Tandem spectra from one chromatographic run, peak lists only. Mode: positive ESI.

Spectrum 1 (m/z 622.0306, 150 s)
# top [above 60% of base peak]
622.0297
# mid [5-25%]
247.9345, 331.9614, 540.0073, 593.3369, 310.0128, 384.2255, 421.7547, 283.7991, 310.9308, 589.3156, 86.0945, 274.9298, 328.9320, 371.9804, 475.9997, 328.1697, 538.0005
# low [below 5%]
288.9290, 537.0594, 276.9225, 313.0851, 566.2951, 592.6702, 207.9472, 480.0051, 620.2038, 351.9579

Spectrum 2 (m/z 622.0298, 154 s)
# top [above 60% of base peak]
622.0257
# mid [5-25%]
477.9969, 455.9899, 540.0193, 96.0434, 232.9213, 182.9753, 191.9550, 245.9828, 381.9547, 490.7832, 578.3477, 477.0194, 248.9783, 539.9860, 212.9399, 254.9344, 267.9967, 471.8775
# low [below 5%]
185.0427, 290.9302, 328.9433, 475.9882, 245.9230, 393.9797, 287.9557, 538.0107, 309.9514

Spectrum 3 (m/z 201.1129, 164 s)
# top [above 60% of base peak]
127.0393
# high [25-60%]
183.1020, 99.0445
# mid [5-25%]
145.0517, 184.0994, 178.9651, 201.1098, 177.9447, 128.0422
# low [below 5%]
182.1712, 124.9688, 100.0482, 183.1462, 158.9630, 176.9704, 134.9232

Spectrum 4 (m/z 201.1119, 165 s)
# top [above 60% of base peak]
127.0390
# high [25-60%]
183.1013
# mid [5-25%]
99.0466, 184.1057, 176.9838, 178.9750, 201.1140, 114.9718
# low [below 5%]
126.9952, 153.9651, 185.1103, 146.0646, 107.9507, 177.9585, 185.1563, 128.9551, 158.9937, 146.0487, 158.9654, 131.0438, 189.0266, 134.0109

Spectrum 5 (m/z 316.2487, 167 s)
# top [above 60% of base peak]
316.2456
# mid [5-25%]
158.1174, 85.0283, 140.1122, 149.0621, 270.2185, 275.1136, 197.0362, 159.1195, 172.8109, 180.0005, 257.1643, 140.0909, 204.1213, 208.9000, 198.2033, 154.0286, 186.1117, 285.1570, 149.0797, 259.9897, 263.0548
# low [below 5%]
149.0426, 296.1088, 156.1463

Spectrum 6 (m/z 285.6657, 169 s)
# top [above 60% of base peak]
233.1331, 224.1253
# high [25-60%]
272.1590, 263.1439, 215.1223, 260.1433
# mid [5-25%]
274.1580, 203.1028, 157.0663, 221.0884, 153.0791, 194.0980, 264.0410, 254.9905, 162.0640, 251.1054, 259.7350, 283.1654, 206.1188, 115.0435, 220.1216, 275.1111, 234.1307, 263.1084, 109.1021, 253.0722, 274.1306, 95.0842

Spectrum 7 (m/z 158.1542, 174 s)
# top [above 60% of base peak]
158.1559
# mid [5-25%]
106.9923, 152.9784, 83.0863, 128.9475, 102.0959, 86.0988, 97.9722, 74.9297, 133.9749

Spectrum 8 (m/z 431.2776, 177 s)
# top [above 60% of base peak]
431.2776
# mid [5-25%]
355.2715
# low [below 5%]
356.2744, 327.1033, 175.1472, 373.1397, 411.2241, 345.1399, 185.1335, 288.2514, 147.1162, 376.9120, 411.2883, 389.6718, 415.3206, 149.0233, 409.6603, 330.2071, 273.1788, 285.1374, 280.2113, 285.1587, 369.9738, 429.2209, 397.2427, 287.2205, 379.1493, 401.7506

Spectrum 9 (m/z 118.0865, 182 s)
# top [above 60% of base peak]
118.0860
# mid [5-25%]
100.1109
# low [below 5%]
104.9396

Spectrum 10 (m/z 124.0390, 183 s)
# top [above 60% of base peak]
124.0399
# high [25-60%]
123.0551
# mid [5-25%]
123.0875
# low [below 5%]
123.0305

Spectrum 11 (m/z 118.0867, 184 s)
# top [above 60% of base peak]
118.0856
# mid [5-25%]
92.0253, 99.0033

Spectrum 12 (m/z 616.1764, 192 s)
# top [above 60% of base peak]
616.1785
# high [25-60%]
557.1626
# mid [5-25%]
498.1511, 558.1695, 499.1579, 497.1398, 614.1841
# low [below 5%]
483.1248, 558.1014, 559.1774, 555.1654, 556.1240, 556.1521, 495.9247, 496.1653, 438.2043, 470.1155, 588.0384, 542.1618, 556.9141, 384.9969, 500.1670, 498.0393, 560.1622, 572.8990, 348.6691, 203.0485, 329.0746

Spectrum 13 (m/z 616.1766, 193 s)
# top [above 60% of base peak]
616.1770
# high [25-60%]
557.1652
# mid [5-25%]
498.1493, 558.1618, 614.1810, 499.1489
# low [below 5%]
497.1442, 555.1652, 496.1536, 483.1297, 556.1754, 573.1467, 559.1617, 557.0418, 558.1142, 311.9485, 326.2388, 470.1146, 561.5123, 469.1155, 525.0346, 491.8408, 578.6679, 298.9508, 382.8586, 606.9698, 318.3399, 372.9757

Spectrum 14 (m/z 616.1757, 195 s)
# top [above 60% of base peak]
616.1794
# high [25-60%]
557.1635
# mid [5-25%]
498.1510, 558.1687, 499.1560, 614.1762, 497.1427
# low [below 5%]
483.1340, 614.1237, 484.1259, 555.1686, 496.1389, 512.1734, 559.1694, 495.1466, 500.1596, 474.1502, 256.0482, 287.9092, 543.1448, 556.1684, 578.5115, 373.7504, 527.2128, 367.0604, 485.1177, 469.0833, 407.0369

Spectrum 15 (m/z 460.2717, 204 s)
# top [above 60% of base peak]
119.0848, 415.2096
# high [25-60%]
135.0816, 460.2707, 281.1364
# mid [5-25%]
111.0438, 120.0899, 214.1275, 162.8826, 416.2366, 255.9781, 416.2167, 397.1125, 447.1885, 299.1146, 222.9869, 434.1410, 458.3156, 266.0721, 437.2173, 136.0836, 301.9530, 117.0722, 229.1566, 287.8791, 315.8910, 341.9529, 365.9387

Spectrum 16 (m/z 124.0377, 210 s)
# top [above 60% of base peak]
124.0393
# low [below 5%]
116.9707

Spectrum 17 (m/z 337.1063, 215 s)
# top [above 60% of base peak]
337.1073
# mid [5-25%]
201.9967, 315.9770, 167.0047, 282.9790, 300.8248, 171.8534, 239.1005, 241.1397, 282.0289, 292.9653, 282.1322, 306.9459, 175.0375, 226.9253, 243.2558, 335.2154, 167.0267, 335.1324, 303.9178
# low [below 5%]
235.1277, 235.8866

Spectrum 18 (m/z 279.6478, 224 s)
# top [above 60% of base peak]
240.1005
# high [25-60%]
184.0704, 198.9710
# mid [5-25%]
192.9121, 245.2376, 136.9289, 263.0684, 278.1298, 176.0424, 185.0299, 127.0054, 264.2482, 133.0997, 272.9631, 242.1032, 104.1088, 261.0121, 86.0940, 177.0936, 185.0773, 271.1544, 82.0715, 190.9642, 254.9557, 79.0551, 181.0233, 215.9363, 221.0276

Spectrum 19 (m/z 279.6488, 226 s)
# top [above 60% of base peak]
240.1052, 184.0766, 124.9995
# high [25-60%]
216.9756, 91.0549, 86.0979, 154.9442, 161.0489
# mid [5-25%]
104.1104, 244.0342, 257.1173, 112.9938, 150.0419, 181.9700, 210.9619, 249.1107, 148.0541, 135.9222, 185.0549, 136.9109, 219.1365, 268.9891, 166.0656, 180.9573, 236.8847, 184.9826, 231.9338, 276.0512

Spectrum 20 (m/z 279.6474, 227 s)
# top [above 60% of base peak]
125.0022, 181.0302, 240.0993, 184.0754, 233.9372
# high [25-60%]
197.1687, 207.1009, 86.1010, 118.9216, 125.1291, 190.9714, 208.0634, 231.0643, 256.0075, 263.2482, 110.0525, 186.0424, 203.0544, 261.2337, 125.0224, 154.9445, 219.0550, 219.9394, 236.9762, 180.9572
# mid [5-25%]
208.9314

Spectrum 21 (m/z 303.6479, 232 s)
# top [above 60% of base peak]
184.0753
# high [25-60%]
104.1077, 240.0982, 250.1116, 86.0949, 118.9197, 155.0149, 112.9897
# mid [5-25%]
186.0779, 210.9666, 162.9430, 163.0049, 92.9629, 117.0613, 216.9805, 241.1154, 189.0317, 132.0364, 298.0556, 105.1074, 284.2100, 149.0113, 158.0312, 124.9987, 130.0252, 135.1134, 258.0277, 131.0889

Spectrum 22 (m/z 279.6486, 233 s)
# top [above 60% of base peak]
184.0747
# high [25-60%]
216.9806, 136.9339, 228.9799, 118.9204, 250.1085, 240.1020, 162.9474
# mid [5-25%]
104.1105, 210.9740, 124.9995, 112.9916, 244.0230, 154.9421, 86.0974, 271.1480, 131.0009, 258.0402, 158.0318, 181.0334, 198.9612, 246.9920, 123.1144, 180.9608, 167.0412, 181.9675, 97.0008

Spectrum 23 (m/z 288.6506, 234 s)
# top [above 60% of base peak]
184.0733
# high [25-60%]
240.1000, 214.9420
# mid [5-25%]
181.0278, 258.0032, 86.0967, 259.0095, 169.0166, 287.1339, 154.9417, 241.1063, 95.0841, 258.0251, 175.0201, 196.9285, 279.0892, 145.1041, 225.0490, 254.0918, 236.9878, 237.9971, 281.1123, 102.0920, 183.0261, 193.0375, 263.2320, 155.0012, 168.9988

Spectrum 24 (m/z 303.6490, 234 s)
# top [above 60% of base peak]
184.0737, 104.1087
# high [25-60%]
198.9686, 240.0999, 181.0282, 167.0429, 86.0980, 262.8367, 143.0882, 228.9807
# mid [5-25%]
150.0385, 123.0145, 292.1169, 258.0407, 180.9587, 210.9766, 154.9425, 204.0701, 298.0457, 136.9335, 174.9574, 213.2286, 211.0253, 118.9208, 124.9975, 273.0078, 290.1608, 128.0617

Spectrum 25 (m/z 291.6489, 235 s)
# top [above 60% of base peak]
184.0741, 240.1044, 283.1439, 104.1087, 228.9849
# high [25-60%]
93.0709, 181.0264, 86.0948, 105.1116
# mid [5-25%]
112.9883, 190.9613, 255.1334, 249.1061, 159.0186, 128.9872, 154.9417, 280.0571, 169.0336, 115.0387, 154.0666, 79.0530, 173.0199, 176.9640, 133.1005, 161.0618, 276.8804, 127.0525, 147.0135

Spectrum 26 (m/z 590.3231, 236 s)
# top [above 60% of base peak]
590.3297
# high [25-60%]
104.1060, 531.2456
# mid [5-25%]
532.2505, 587.2947, 306.9973, 493.3946, 155.0685, 494.4977, 292.8315, 318.2133, 408.2542, 517.3673, 531.3646, 118.9279, 125.0041, 367.1311, 398.9209, 444.8792, 81.0691, 359.0900, 544.7380, 357.8225, 516.9943, 180.0952, 239.1805, 522.1468, 535.0240

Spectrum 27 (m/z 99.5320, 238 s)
# top [above 60% of base peak]
97.0121, 98.0097
# high [25-60%]
87.0025, 88.0043
# mid [5-25%]
97.0847

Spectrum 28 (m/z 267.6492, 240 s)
# top [above 60% of base peak]
184.0761, 240.0983
# high [25-60%]
124.9979, 241.1085
# mid [5-25%]
162.9469, 220.9066, 238.9145, 265.9450, 239.9308, 181.0204, 150.0414, 184.0460, 189.9546, 104.1058, 187.9294, 240.9207, 243.9216, 149.0156, 199.0885, 184.8848, 213.0790, 118.9994, 249.9050, 149.9441, 262.9686, 234.8826

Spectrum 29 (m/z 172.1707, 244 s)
# top [above 60% of base peak]
172.1703
# mid [5-25%]
150.0098, 167.9370, 149.9297, 148.9799, 154.9632, 130.0084, 125.9599

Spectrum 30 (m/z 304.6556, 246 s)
# top [above 60% of base peak]
262.0069, 219.9531, 228.9806, 268.7464, 184.0728, 190.9429, 266.1104, 278.1524, 163.0179, 246.9964, 289.9347, 153.0017, 288.1247, 289.1087, 136.9288, 187.9699, 279.9092, 227.9071
# high [25-60%]
199.9169, 102.9669, 243.1831, 271.9177, 86.0955, 276.0319, 280.0835, 118.9230, 244.0146, 104.0995

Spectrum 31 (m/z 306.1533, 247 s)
# top [above 60% of base peak]
184.0755, 139.8543, 161.1188, 198.9738, 131.0001, 277.1559
# high [25-60%]
287.9219, 293.1364, 297.1649, 132.9716, 169.0216, 268.1554, 267.8200, 295.1434, 122.0881, 239.2418, 162.9463, 167.0458, 172.9581, 88.0387, 118.9107, 184.9526, 208.9171, 228.9821, 284.0169, 210.9693, 260.0140, 276.8098

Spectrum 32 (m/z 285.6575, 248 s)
# top [above 60% of base peak]
277.1559, 184.0714
# high [25-60%]
228.9789, 276.8781, 172.9591
# mid [5-25%]
276.7520, 180.9538, 216.9853, 226.2189, 211.9440, 273.1661, 276.8094, 267.8034, 240.0945, 97.0667, 90.0689, 246.9815, 105.0664, 154.9412, 95.0861, 128.1044, 275.1319, 197.9408, 255.0017, 113.0574, 118.9185, 124.1251, 269.1977

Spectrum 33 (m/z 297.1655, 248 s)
# top [above 60% of base peak]
293.1493, 184.0694, 256.0027, 277.1540, 274.0067, 240.1023
# high [25-60%]
239.2382, 104.1051, 187.0460, 85.0962, 98.1041, 295.1451, 212.9502, 260.0060, 188.9238, 203.9292, 231.9565, 258.0080, 294.1460, 270.9619, 165.0245, 269.0133, 97.1008, 214.9683, 216.9479, 285.1368

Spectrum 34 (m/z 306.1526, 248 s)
# top [above 60% of base peak]
277.1574, 272.9789, 259.0075, 306.1545, 184.0757, 180.9524, 276.8888
# high [25-60%]
276.0169, 161.1353, 81.0719, 185.8233, 228.9749, 281.0501, 287.1414, 278.1536, 286.1578, 234.9493, 273.0802, 288.1611, 83.0834, 276.0517, 198.9642, 181.9652, 232.9233, 97.0998, 216.9883, 109.1005, 187.9299

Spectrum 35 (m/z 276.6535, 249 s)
# top [above 60% of base peak]
199.9406, 154.9421, 269.0088, 139.0345, 240.0987
# high [25-60%]
138.9460, 253.9064, 192.9572, 169.0450, 240.0145, 184.0742, 161.1151, 125.0009, 228.9842, 231.9545, 239.2408, 104.1090, 214.9563, 256.0082, 268.1432, 136.9212, 180.9335, 204.1217, 216.9850, 81.0699, 131.0050, 170.9138, 203.9766

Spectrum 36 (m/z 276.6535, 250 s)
# top [above 60% of base peak]
184.0720
# high [25-60%]
268.0699, 273.0034, 158.8289, 270.9225, 165.0253, 198.9672, 131.0040, 86.0917, 150.0388
# mid [5-25%]
117.9002, 85.0995, 124.1209, 234.9903, 123.1139, 239.2351, 118.9174, 199.9400, 243.9990, 164.0203, 150.0630, 218.8720, 268.9948, 240.0917

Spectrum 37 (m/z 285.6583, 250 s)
# top [above 60% of base peak]
277.1546, 184.0748
# high [25-60%]
131.0022, 167.0461, 216.9814, 158.0391, 154.9397, 267.8724, 249.2198
# mid [5-25%]
221.9841, 258.0468, 125.0012, 148.0305, 85.1062, 273.7716, 224.1048, 254.9918, 149.0308, 239.2380, 136.9311, 209.9303, 276.8124, 137.9389, 139.0209, 269.1462, 163.0179, 279.9095, 118.9254

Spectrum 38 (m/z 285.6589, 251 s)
# top [above 60% of base peak]
184.0776, 104.1048
# high [25-60%]
198.9735, 276.8482, 276.8661, 124.9968, 149.0133, 228.9784, 192.9552, 201.0018, 210.9247, 277.1571, 167.0187, 228.8956, 162.9454, 269.0079
# mid [5-25%]
154.9471, 134.9732, 240.0941, 244.0191, 276.8233, 131.0029, 139.0346, 169.0446, 184.2011, 261.8967, 269.9363, 242.0600

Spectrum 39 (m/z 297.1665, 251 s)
# top [above 60% of base peak]
240.0953, 277.1568, 256.0042, 184.0757, 258.0025
# high [25-60%]
295.1404, 95.0852, 239.2383, 273.0086, 293.1433, 294.1465, 237.9935, 274.0441, 269.0097, 214.9372, 252.9504, 288.8697, 109.1009, 213.9497, 285.0837
# mid [5-25%]
264.2390, 280.0923, 139.0289, 267.7626, 97.0968, 275.8678, 277.0128, 199.9427

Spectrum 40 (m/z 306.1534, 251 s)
# top [above 60% of base peak]
277.1541
# high [25-60%]
228.9795, 184.0776, 286.1646, 297.6805
# mid [5-25%]
240.0976, 268.1410, 295.1447, 276.8870, 131.0059, 195.0405, 276.8566, 293.1483, 216.0652, 201.0233, 153.0070, 163.0149, 187.0265, 255.0073, 282.9003, 294.1501, 303.2395, 115.9670, 196.9343, 236.9092, 247.2466, 270.9613, 172.9518

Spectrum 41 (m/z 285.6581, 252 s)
# top [above 60% of base peak]
277.1509, 184.0743
# high [25-60%]
268.1432, 233.9036, 210.9648, 136.9326, 178.0571, 81.0704, 167.0461, 174.9676, 260.2359, 139.0049, 115.0534, 247.1354
# mid [5-25%]
254.9731, 125.0038, 172.1697, 221.0741, 276.8771, 85.1028, 261.8808, 161.1352, 244.9600, 249.0595, 104.1037, 168.9227, 172.9518, 228.9801

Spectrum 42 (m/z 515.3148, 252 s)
# top [above 60% of base peak]
515.3130, 459.2449, 104.1076
# mid [5-25%]
313.2717, 86.0984, 146.9834, 460.2497, 478.3228, 184.0728, 314.2787, 461.7014
# low [below 5%]
467.2055, 286.1255, 496.3463, 261.9963, 228.9770, 437.2598, 432.2855, 476.2121, 488.0608, 512.3028, 468.2144, 477.3570, 209.1163, 493.2363, 318.0610, 510.8498, 513.7777

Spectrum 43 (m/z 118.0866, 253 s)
# top [above 60% of base peak]
118.0859
# mid [5-25%]
106.0767

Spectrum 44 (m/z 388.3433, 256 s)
# top [above 60% of base peak]
129.0925, 388.3430
# mid [5-25%]
130.0945, 350.1161, 266.9199, 248.9491, 370.1775, 341.3086, 182.9244, 275.9005, 302.8876, 290.8898, 358.9023
# low [below 5%]
134.0687, 332.2616, 245.0848, 353.6534, 190.9537, 211.0258, 294.8691, 386.1892, 130.9765, 184.1085, 176.0774, 239.0459, 291.8981, 184.8841, 242.8275

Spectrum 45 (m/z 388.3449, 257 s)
# top [above 60% of base peak]
388.3398, 129.0909
# mid [5-25%]
364.9076, 330.3985, 257.0667, 130.1006, 340.8233, 349.3404, 112.8513, 192.0402, 278.0765
# low [below 5%]
294.8494, 246.8834, 368.1801, 379.2506

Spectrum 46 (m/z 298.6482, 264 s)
# top [above 60% of base peak]
215.8874, 291.1294, 276.9241, 245.2325, 203.8834, 241.8489, 280.2280
# high [25-60%]
99.0833, 193.9960, 97.0993, 228.8989, 289.7773, 225.8898, 246.9913, 250.8781, 106.9482, 240.1088, 251.9079, 256.9139, 216.9776, 266.0840, 289.9874, 234.8900, 257.9978, 290.2169, 204.8929, 290.3217, 106.0538

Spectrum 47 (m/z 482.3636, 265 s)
# top [above 60% of base peak]
482.3622
# high [25-60%]
104.1070, 480.3415, 184.0750
# mid [5-25%]
125.0000, 422.8871, 434.9109, 401.2983, 332.7889, 464.3418, 140.0690, 206.0418, 363.1885, 175.1361, 185.0698, 351.0197, 429.0438, 337.8753, 460.1390
# low [below 5%]
415.7812, 328.8431, 428.1299, 332.9522, 338.9790, 450.5410, 480.2800, 360.8171, 451.0362

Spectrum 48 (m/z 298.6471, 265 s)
# top [above 60% of base peak]
104.1105, 238.9201, 287.0056, 202.9216, 233.8648, 262.1276
# high [25-60%]
210.8899, 252.9140, 274.9984, 281.1563, 294.8600, 223.9974, 81.0679, 176.9857, 243.2123, 278.1565, 258.8866, 270.8776, 296.9141, 184.0725, 245.2265, 162.9480, 179.1829, 180.9598, 253.9074, 257.2123, 297.0630, 234.9309

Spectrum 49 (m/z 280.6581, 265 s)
# top [above 60% of base peak]
233.9394, 172.9548, 263.2444
# high [25-60%]
184.0731, 228.9761, 210.9219, 104.1134, 149.9930, 196.9673, 260.1288, 185.0788, 207.8989, 162.1768, 95.0885, 245.1080, 184.0596, 240.8030, 156.8976, 258.0374, 265.2504, 137.1000, 178.0514, 261.8577
# mid [5-25%]
82.9440, 149.0184, 234.9395, 243.2094, 192.9170

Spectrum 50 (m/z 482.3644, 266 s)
# top [above 60% of base peak]
482.3639
# high [25-60%]
480.3438, 124.9981, 104.1092
# mid [5-25%]
184.0737, 185.0752, 374.7889, 293.9026, 480.2807, 454.3672, 386.7986, 140.0723, 346.8633, 347.8244, 448.5144, 477.1147, 337.0749, 415.3478, 461.9127, 412.7874, 444.0528, 404.7708, 454.7876, 310.8698
# low [below 5%]
438.8990, 416.9909, 459.9970, 86.0982

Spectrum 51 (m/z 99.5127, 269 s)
# top [above 60% of base peak]
98.0092, 88.0044, 96.0114, 92.9477, 88.0230
# high [25-60%]
97.0106, 97.0312, 89.0009
# mid [5-25%]
74.9333

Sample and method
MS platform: maXis
Run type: pooled QC
Data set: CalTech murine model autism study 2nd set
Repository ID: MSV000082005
